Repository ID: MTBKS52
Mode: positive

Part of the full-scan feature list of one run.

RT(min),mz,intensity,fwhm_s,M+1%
16.98,614.496,3.6e1,9,-
16.98,629.525,3.3e1,4,-
16.99,610.575,5.9e1,5,49
16.99,578.521,5.6e1,5,-
16.99,538.485,5.4e1,5,-
16.99,526.488,5.0e1,13,-
16.99,595.549,4.3e1,10,-
16.99,615.503,3.4e1,3,-
16.99,197.973,1.6e1,9,-
17.00,620.556,7.0e1,4,-
17.00,591.508,4.3e1,15,-
17.01,624.584,6.2e1,4,-
17.01,560.478,3.3e1,4,-
17.01,553.501,2.9e1,3,-
17.01,656.550,4.1e1,8,-
17.01,690.617,3.8e1,3,-
17.01,702.623,3.3e1,5,-
17.01,653.604,2.9e1,3,-
17.01,973.438,1.9e1,2,-
17.02,559.446,2.4e1,7,-
17.02,528.503,2.4e1,5,-
17.02,665.617,2.3e1,3,-
17.02,701.604,1.5e1,6,-
17.03,641.491,3.3e1,2,-
17.03,515.321,2.4e1,4,-
17.04,212.197,4.9e1,3,-
17.04,391.268,3.8e1,3,-
17.04,175.149,3.6e1,5,-
17.04,589.489,2.8e1,7,-
17.04,585.461,2.7e1,5,-
17.05,408.303,7.9e1,3,-
17.05,1275.799,6.9e1,3,-
17.05,304.288,5.1e1,5,-
17.05,593.357,4.1e1,10,-
17.05,1127.363,4.0e1,5,-
17.05,375.286,3.6e1,2,-
17.05,296.282,3.0e1,2,-
17.06,361.312,7.2e1,4,-
17.06,268.255,7.1e1,3,-
17.06,975.466,5.1e1,5,-
17.06,193.157,4.6e1,4,-
17.06,779.429,2.0e1,9,-
17.06,995.439,1.7e1,3,-
17.07,1066.476,3.6e1,8,92
17.08,471.306,3.0e1,2,-
17.08,1029.452,3.0e1,7,-
17.08,526.486,3.0e1,2,-
17.09,554.527,4.8e1,4,-
17.09,700.611,3.5e1,6,-
17.09,512.478,3.3e1,5,-
17.09,1001.433,2.9e1,6,-
17.09,887.384,1.9e1,3,-
17.09,215.125,1.6e1,3,-
17.10,652.615,6.1e1,4,-
17.10,273.157,4.7e1,5,-
17.10,915.372,3.5e1,8,-
17.10,671.555,3.0e1,8,-
17.10,498.855,1.6e1,4,-
17.10,929.418,1.5e1,5,-
17.11,624.590,7.6e1,4,-
17.11,644.554,5.5e1,19,-
17.11,574.487,5.0e1,4,-
17.11,704.626,4.4e1,4,-
17.11,672.573,4.4e1,5,-
17.11,601.498,4.4e1,8,-
17.11,540.513,4.3e1,3,-
17.11,673.579,4.1e1,17,-
17.11,661.575,3.9e1,3,-
17.11,217.099,2.3e1,4,-
17.11,506.436,1.5e1,5,-
17.12,564.512,7.0e1,4,-
17.12,660.589,6.3e1,3,-
17.12,688.614,5.4e1,6,-
17.12,670.569,4.1e1,7,-
17.12,617.522,3.8e1,3,-
17.12,657.548,3.7e1,8,-
17.12,556.535,3.5e1,4,-
17.12,643.543,3.1e1,6,-
17.12,535.460,3.0e1,8,-
17.12,587.480,2.8e1,11,-
17.12,146.979,2.6e1,8,-
17.12,690.632,5.2e1,7,-
17.12,565.513,4.4e1,3,-
17.12,591.508,4.4e1,4,-
17.12,684.587,3.9e1,4,-
17.12,597.575,3.7e1,6,-
17.12,611.589,3.1e1,3,-
17.12,112.093,1.8e1,5,-
17.13,552.508,6.9e1,6,-
17.13,644.546,6.8e1,7,-
17.13,593.535,5.7e1,5,-
17.13,674.593,5.7e1,8,-
17.13,603.503,4.6e1,5,-
17.13,654.631,2.5e1,4,-
17.13,509.436,2.3e1,5,-
17.13,758.663,1.8e1,4,-
17.14,582.550,7.2e1,7,-
17.14,550.488,6.6e1,48,-
17.14,638.603,6.2e1,7,-
17.14,631.535,5.4e1,6,-
17.14,649.577,5.3e1,6,-
17.14,534.457,3.8e1,4,-
17.14,518.431,2.4e1,4,-
17.14,626.487,2.4e1,4,-
17.14,547.455,2.3e1,8,-
17.14,498.459,2.3e1,4,-
17.14,275.156,1.4e1,4,-
17.14,124.088,1.4e1,6,-
17.15,677.615,4.6e1,7,-
17.15,584.555,4.2e1,10,-
17.15,732.670,3.6e1,4,-
17.15,182.186,3.3e1,8,-
17.15,532.440,2.9e1,6,-
17.15,699.609,2.1e1,3,-
17.15,528.509,2.0e1,7,-
17.16,730.653,3.9e1,6,-
17.16,510.466,3.8e1,2,-
17.16,955.525,3.2e1,3,-
17.16,414.241,2.0e1,8,-
17.17,607.542,7.0e1,14,-
17.17,568.526,6.9e1,8,-
17.17,658.564,6.6e1,17,-
17.17,702.634,4.4e1,8,-
17.17,686.596,4.2e1,4,-
17.17,561.470,3.1e1,3,-
17.17,523.465,2.9e1,6,-
17.17,751.622,1.4e1,4,-
17.17,562.488,6.1e1,12,-
17.17,588.495,5.6e1,14,-
17.17,548.472,5.1e1,9,-
17.17,553.503,5.0e1,7,-
17.17,671.567,3.7e1,4,-
17.17,691.615,3.6e1,4,-
17.17,102.133,3.4e1,21,-
17.17,515.310,2.3e1,7,-
17.17,102.095,1.7e1,3,-
17.18,686.584,5.5e1,5,-
17.18,579.520,4.5e1,3,-
17.18,560.474,4.4e1,4,-
17.18,669.584,2.6e1,6,-
17.18,527.510,1.8e1,6,-
17.18,727.608,1.5e1,4,-
17.19,610.570,7.4e1,4,60
17.19,567.519,4.7e1,8,-
17.19,603.514,4.7e1,5,-
17.19,628.529,4.3e1,18,-
17.19,401.911,3.7e1,4,-
17.19,724.618,3.1e1,6,-
17.19,558.455,2.6e1,5,-
17.19,518.441,1.8e1,2,-
17.20,524.474,4.7e1,7,-
17.20,522.465,4.7e1,12,-
17.20,661.589,4.6e1,4,-
17.20,714.608,4.6e1,5,-
17.20,586.486,4.4e1,8,-
17.20,512.476,3.6e1,7,-
17.20,722.600,3.1e1,6,-
17.20,860.529,2.8e1,11,-
17.20,521.447,2.7e1,5,-
17.20,928.495,2.4e1,5,-
17.21,676.606,7.9e1,9,-
17.21,616.520,6.7e1,11,-
17.21,704.635,5.0e1,16,-
17.21,464.350,2.9e1,4,-
17.21,699.589,2.7e1,3,-
17.21,693.640,2.7e1,5,-
17.21,182.190,2.7e1,4,-
17.21,498.467,2.5e1,3,-
17.21,827.317,1.6e1,4,-
17.22,660.577,7.1e1,8,-
17.22,569.537,3.6e1,9,-
17.22,530.808,2.4e1,4,-
17.23,564.496,7.8e1,5,-
17.23,552.503,7.6e1,7,-
17.23,621.559,5.6e1,7,-
17.23,573.473,3.7e1,6,-
17.23,611.592,3.3e1,5,-
17.23,742.630,3.1e1,4,-
17.23,525.484,2.9e1,8,-
17.23,547.445,2.9e1,10,-
17.23,399.291,7.1e1,9,-
17.23,690.622,6.7e1,9,-
17.23,638.605,6.3e1,4,47
17.23,609.564,5.6e1,9,-
17.23,579.512,5.6e1,12,-
17.23,510.457,4.7e1,8,-
17.23,706.655,4.4e1,8,-
17.23,563.483,4.1e1,16,-
17.23,686.601,4.0e1,3,-
17.23,700.607,3.8e1,3,-
17.23,629.519,3.7e1,3,-
17.23,639.488,2.3e1,4,-
17.24,158.964,6.4e1,13,-
17.24,538.497,6.4e1,4,-
17.24,619.539,6.0e1,12,-
17.24,567.513,5.7e1,7,-
17.24,526.494,4.9e1,7,-
17.24,657.550,3.4e1,5,-
17.24,505.415,1.3e1,7,-
17.25,623.578,6.7e1,13,-
17.25,688.602,6.3e1,7,-
17.25,792.525,6.0e1,8,-
17.25,574.481,5.6e1,7,-
17.25,663.610,5.2e1,10,-
17.25,631.536,5.1e1,4,-
17.25,559.446,3.1e1,6,-
17.25,1104.645,1.8e1,4,-
17.25,569.424,1.6e1,5,-
17.26,660.585,8.0e1,10,-
17.26,595.545,5.9e1,6,-
17.26,702.617,5.3e1,9,-
17.26,129.990,5.0e1,9,-
17.26,697.603,3.6e1,4,-
17.27,399.285,7.1e1,11,-
17.27,664.615,7.0e1,6,-
17.27,718.629,4.9e1,4,-
17.27,555.523,4.1e1,7,-
17.27,528.503,2.5e1,4,-
17.27,771.581,2.3e1,5,-
17.28,694.444,5.8e1,8,-
17.28,401.917,3.5e1,12,-
17.28,712.605,3.0e1,6,-
17.28,687.615,2.5e1,5,-
17.28,633.546,6.1e1,4,-
17.28,742.433,5.5e1,6,-
17.28,144.986,5.2e1,6,-
17.28,693.628,3.6e1,4,-
17.28,229.136,3.2e1,4,-
17.28,689.620,3.2e1,6,-
17.28,537.870,2.7e1,10,-
17.28,743.423,2.0e1,4,-
17.28,576.367,1.8e1,4,-
17.28,527.499,1.6e1,5,-
17.29,649.586,6.0e1,6,-
17.29,593.540,4.9e1,2,-
17.29,586.486,3.7e1,4,-
17.29,717.631,3.0e1,3,-
17.29,103.961,1.5e1,6,-
17.30,676.610,6.2e1,3,-
17.30,430.889,5.9e1,17,-
17.30,589.496,4.9e1,16,-
17.30,355.263,4.4e1,5,-
17.30,560.477,4.2e1,4,-
17.30,695.437,4.1e1,4,-
17.30,673.580,3.9e1,3,-
17.30,520.443,3.3e1,13,-
17.30,529.390,2.8e1,7,-
17.31,652.614,6.4e1,3,-
17.31,487.329,5.9e1,10,-
17.31,536.481,5.5e1,13,-
17.31,469.894,3.8e1,11,-
17.31,498.864,2.9e1,13,-
17.31,639.628,2.9e1,5,-
17.31,569.534,2.8e1,6,-
17.31,530.793,1.8e1,9,-
17.32,630.534,7.1e1,21,-
17.32,642.536,4.2e1,5,-
17.32,537.480,3.7e1,7,-
17.32,400.290,2.0e1,4,-
17.33,669.570,4.0e1,7,-
17.33,698.592,3.7e1,5,-
17.33,182.185,3.4e1,5,-
17.33,685.578,2.7e1,5,-
17.33,545.438,2.5e1,6,-
17.33,740.635,2.2e1,5,-
17.34,623.392,6.2e1,5,-
17.34,631.527,5.8e1,6,-
17.34,603.503,5.1e1,8,-
17.34,645.558,5.0e1,7,-
17.34,587.475,4.1e1,12,-
17.34,549.473,3.8e1,10,-
17.34,625.602,3.4e1,6,-
17.34,533.428,3.0e1,7,-
17.34,669.553,2.9e1,4,-
17.34,102.098,2.0e1,16,-
17.34,583.457,1.9e1,4,-
17.34,301.130,1.3e1,5,-
17.34,660.574,7.4e1,3,-
17.34,419.288,6.8e1,8,-
17.34,536.468,5.3e1,16,-
17.34,643.527,5.2e1,6,-
17.34,355.257,3.9e1,4,-
17.34,331.190,1.6e1,5,-
17.35,688.616,5.6e1,4,-
17.35,598.489,3.9e1,3,-
17.35,215.120,3.1e1,16,-
17.35,597.582,3.1e1,3,-
17.35,809.779,1.4e1,4,-
17.36,554.521,6.9e1,30,-
17.36,534.456,4.7e1,6,-
17.36,637.581,4.6e1,4,-
17.36,656.558,4.3e1,5,-
17.36,643.538,3.7e1,8,-
17.37,674.595,6.8e1,9,-
17.37,588.498,5.9e1,3,-
17.37,577.496,5.8e1,7,-
17.37,537.469,3.6e1,5,-
17.37,573.462,3.3e1,6,-
17.37,452.373,1.9e1,6,-
17.38,602.512,7.3e1,29,-
17.38,129.991,5.0e1,11,-
17.38,659.557,4.9e1,4,-
17.38,694.648,4.6e1,4,-
17.38,718.645,4.1e1,9,-
17.38,744.657,3.9e1,5,-
17.38,698.605,3.7e1,9,-
17.38,561.475,3.3e1,3,-
17.38,720.677,3.3e1,4,-
17.38,687.589,3.0e1,5,-
17.38,530.806,2.0e1,5,-
17.39,676.607,7.1e1,10,-
17.39,635.571,6.4e1,10,-
17.39,443.309,5.3e1,5,-
17.39,548.473,5.2e1,16,-
17.39,605.536,5.1e1,4,-
17.39,574.487,5.0e1,8,-
17.39,531.331,2.7e1,4,-
17.39,517.402,1.5e1,5,-
17.39,664.614,7.5e1,6,-
17.39,596.568,7.4e1,7,-
17.39,552.504,7.3e1,7,-
17.39,568.529,7.2e1,6,-
17.39,692.617,6.3e1,6,-
17.39,522.463,4.9e1,18,-
17.39,611.572,4.4e1,6,-
17.39,549.464,3.6e1,6,-
17.39,561.465,3.5e1,12,-
17.39,542.527,2.6e1,8,-
17.40,593.530,6.0e1,12,-
17.40,651.603,5.1e1,11,-
17.40,615.498,3.9e1,4,-
17.40,215.121,3.4e1,5,-
17.40,572.471,3.2e1,6,-
17.40,532.450,2.4e1,4,-
17.40,521.436,2.2e1,3,-
17.41,632.558,7.8e1,3,-
17.41,698.164,3.1e1,7,-
17.41,494.436,2.6e1,6,-
17.41,816.524,1.9e1,4,-
17.41,847.592,1.9e1,5,-
17.41,504.409,1.7e1,6,-
17.41,686.133,1.7e1,6,-
17.42,678.622,7.0e1,4,-
17.42,362.908,5.3e1,20,-
17.42,304.963,2.9e1,4,-
17.42,802.697,2.5e1,3,-
17.42,557.438,1.8e1,4,-
17.43,562.487,6.3e1,13,-
17.43,609.556,6.1e1,11,-
17.43,672.584,5.0e1,6,-
17.43,455.291,4.1e1,6,40
17.43,539.484,3.4e1,7,-
17.43,558.457,3.1e1,5,-
17.43,684.140,3.1e1,6,-
17.43,518.425,2.2e1,17,-
17.44,647.577,6.0e1,10,-
17.44,645.549,5.8e1,4,-
17.44,621.560,5.7e1,4,-
17.44,575.481,4.6e1,4,-
17.44,587.469,3.8e1,3,-
17.44,182.189,3.3e1,7,-
17.44,545.430,3.1e1,5,-
17.44,532.443,3.0e1,4,-
17.44,731.648,2.7e1,5,-
17.44,326.864,2.2e1,9,-
17.44,186.143,1.9e1,5,-
17.45,430.891,7.2e1,4,-
17.45,649.586,5.7e1,11,-
17.45,551.484,4.1e1,5,-
17.45,553.497,3.8e1,5,-
17.45,586.485,3.5e1,9,-
17.45,669.544,2.9e1,3,-
17.45,498.859,2.8e1,4,-
17.45,112.092,1.9e1,2,-
17.45,538.485,6.6e1,7,-
17.45,595.547,5.2e1,3,-
17.45,703.611,3.4e1,6,-
17.45,760.672,2.9e1,5,-
17.45,496.450,2.9e1,6,-
17.46,550.487,6.2e1,11,-
17.46,617.516,5.0e1,18,-
17.46,556.535,3.6e1,9,-
17.46,575.492,3.2e1,4,-
17.46,547.457,2.5e1,4,-
17.46,741.801,1.3e1,4,-
17.47,576.503,7.3e1,16,-
17.47,692.637,5.9e1,6,-
17.47,581.535,5.1e1,13,-
17.47,621.572,4.1e1,3,-
17.47,583.542,3.7e1,4,-
17.47,523.456,3.1e1,11,-
17.47,509.450,2.2e1,8,-
17.48,690.623,6.3e1,10,46
17.48,933.407,5.5e1,3,-
17.48,603.520,4.9e1,5,-
17.48,637.593,4.9e1,9,-
17.48,670.562,4.3e1,9,-
17.48,686.601,4.1e1,3,-
17.48,716.634,4.0e1,8,-
17.48,560.472,4.0e1,4,-
